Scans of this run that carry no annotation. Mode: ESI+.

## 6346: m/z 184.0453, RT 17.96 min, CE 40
over 25%: 67.921,87.100,103.006,121.076,126.091,144.032,162.042,175.959

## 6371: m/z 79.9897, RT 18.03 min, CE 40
over 25%: 60.055

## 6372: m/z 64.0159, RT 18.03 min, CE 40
over 25%: 59.172

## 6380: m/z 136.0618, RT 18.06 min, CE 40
over 25%: 136.062 | up to 5%: 119.035

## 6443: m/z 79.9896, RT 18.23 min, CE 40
over 25%: 50.283,50.650,58.915,66.219,71.547,76.010

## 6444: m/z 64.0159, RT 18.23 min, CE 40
over 25%: 56.561

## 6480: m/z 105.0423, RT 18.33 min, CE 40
over 25%: 51.094,59.069,64.016,74.493,88.047,95.301

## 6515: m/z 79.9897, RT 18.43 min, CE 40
over 25%: 50.385,50.717,51.246,55.009,58.163,60.585,60.983,66.649,66.945,68.609,70.584,75.324,75.807

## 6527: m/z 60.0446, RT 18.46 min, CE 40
over 25%: 52.054

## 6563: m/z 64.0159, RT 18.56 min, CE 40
over 25%: 51.539,53.638,53.753,54.065,54.137,54.327,55.446,56.014,57.461,59.356,59.359,61.005,61.533,62.295

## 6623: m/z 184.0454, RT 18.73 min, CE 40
over 25%: 87.100,126.091,144.033,167.082

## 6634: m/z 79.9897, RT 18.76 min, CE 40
over 25%: 53.739

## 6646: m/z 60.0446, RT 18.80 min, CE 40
over 25%: 52.219,53.788,55.347

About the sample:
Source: Homo sapiens
Acquired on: Thermo Q Exactive Plus Orbitrap
Material: tumor-infiltrating myeloid cells
Clinical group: glioblastoma
Run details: treatment: Tumor; chromatography: HILIC; Water''s Xbridge amide (100 x 3mm, 3.5 um)
Project: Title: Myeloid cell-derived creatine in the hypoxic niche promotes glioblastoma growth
